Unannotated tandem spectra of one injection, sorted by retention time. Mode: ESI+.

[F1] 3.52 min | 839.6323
#1 839.6365=999
#2 822.6790=15
#3 821.6671=49
#4 782.5682=180
#5 517.3098=15
#6 228.0736=16
#7 186.0782=43
#8 185.0778=220
#9 184.0732=717
#10 87.0946=17

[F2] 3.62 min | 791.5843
#1 791.5817=243
#2 185.0769=61
#3 184.0733=999

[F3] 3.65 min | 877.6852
#1 877.6864=967
#2 185.0744=90
#3 184.0724=999
#4 124.9974=30

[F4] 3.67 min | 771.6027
#1 771.6047=456
#2 186.0770=22
#3 185.0771=78
#4 184.0728=999

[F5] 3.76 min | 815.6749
#1 758.5674=87
#2 186.0771=30
#3 185.0762=144
#4 184.0733=999

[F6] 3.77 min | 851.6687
#1 851.6715=765
#2 833.5821=43
#3 548.4247=22
#4 372.0971=24
#5 186.0786=35
#6 185.0745=101
#7 184.0729=999
#8 86.0966=36

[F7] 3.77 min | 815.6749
#1 758.5676=109
#2 185.0770=103
#3 184.0733=999

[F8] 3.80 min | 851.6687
#1 851.6660=954
#2 833.5899=25
#3 794.6019=39
#4 373.0963=27
#5 356.0615=26
#6 185.0777=107
#7 184.0736=999
#8 100.9885=29
#9 86.0968=44

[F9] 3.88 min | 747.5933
#1 747.5997=926
#2 607.5373=22
#3 607.5089=22
#4 606.5518=24
#5 385.2731=36
#6 364.2607=70
#7 185.0759=109
#8 184.0735=999
#9 86.0956=35
#10 61.0835=31
#11 44.0487=61

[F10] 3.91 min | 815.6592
#1 758.5686=81
#2 186.0772=140
#3 185.0767=117
#4 184.0732=999
#5 125.0002=26
#6 86.0960=24

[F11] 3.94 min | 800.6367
#1 800.6320=467
#2 782.5631=78
#3 185.0744=64
#4 184.0730=999

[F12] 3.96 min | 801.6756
#1 801.6663=428
#2 758.5616=21
#3 490.3247=23
#4 185.0758=63
#5 184.0733=999
#6 86.0961=47

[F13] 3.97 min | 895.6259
#1 837.6068=21
#2 783.5736=171
#3 782.5684=999
#4 184.0722=121

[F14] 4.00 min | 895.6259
#1 783.5693=269
#2 782.5678=999
#3 184.0729=291

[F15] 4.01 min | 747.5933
#1 747.6029=544
#2 607.5048=26
#3 364.2585=26
#4 186.0735=21
#5 185.0759=155
#6 184.0728=999

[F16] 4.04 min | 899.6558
#1 787.5931=157
#2 786.5966=999
#3 786.4932=26
#4 776.8913=23
#5 184.0717=161

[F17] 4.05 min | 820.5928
#1 820.5923=725
#2 185.0747=20
#3 184.0731=999
#4 86.0963=20

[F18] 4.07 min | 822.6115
#1 822.6067=793
#2 805.5481=80
#3 804.5587=217
#4 763.4541=26
#5 185.0757=136
#6 184.0723=999

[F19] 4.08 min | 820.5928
#1 820.5869=842
#2 802.5468=28
#3 761.4485=48
#4 196.0694=22
#5 184.0732=999
#6 98.9808=25
#7 87.1023=21
#8 86.0599=37
#9 80.9727=28

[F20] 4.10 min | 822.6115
#1 822.6033=651
#2 805.5549=34
#3 804.5457=129
#4 196.0725=45
#5 185.0784=45
#6 184.0731=999
#7 162.9535=33
#8 124.9995=21
#9 86.0968=38

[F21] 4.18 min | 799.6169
#1 799.6069=487
#2 782.5661=38
#3 781.5524=81
#4 185.0769=53
#5 184.0728=999
#6 166.0608=22
#7 125.0016=28
#8 104.1080=26

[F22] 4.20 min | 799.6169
#1 799.6116=510
#2 782.5648=32
#3 781.5512=74
#4 185.0759=60
#5 184.0731=999
#6 124.9966=21
#7 86.0959=27

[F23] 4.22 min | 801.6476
#1 784.5828=22
#2 783.5693=45
#3 185.0766=68
#4 184.0732=999
#5 86.0958=27

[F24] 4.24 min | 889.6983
#1 889.6965=724
#2 105.1079=47
#3 104.1066=999
#4 60.0804=25

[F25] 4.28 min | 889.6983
#1 889.6974=668
#2 105.1115=64
#3 104.1068=999

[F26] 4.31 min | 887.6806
#1 887.6786=950
#2 774.5907=37
#3 774.5245=27
#4 395.3142=22
#5 104.1069=999

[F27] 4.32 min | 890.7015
#1 890.7007=908
#2 105.1090=116
#3 104.1072=999
#4 60.0792=26

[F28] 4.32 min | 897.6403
#1 785.5883=215
#2 785.5281=31
#3 784.5839=999
#4 783.5681=50
#5 184.0731=299

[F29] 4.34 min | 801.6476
#1 784.5757=43
#2 783.5747=65
#3 186.0800=23
#4 185.0776=110
#5 184.0724=999
#6 125.0002=23
#7 86.0965=37

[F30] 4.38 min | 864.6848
#1 864.6851=702
#2 830.5763=22
#3 751.5330=31
#4 184.0715=78
#5 105.1106=117
#6 104.1068=999
#7 46.0366=51

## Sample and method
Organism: Homo sapiens
MS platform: 6545 Q-TOF LC/MS
Dose: 10 uL injection
Dataset: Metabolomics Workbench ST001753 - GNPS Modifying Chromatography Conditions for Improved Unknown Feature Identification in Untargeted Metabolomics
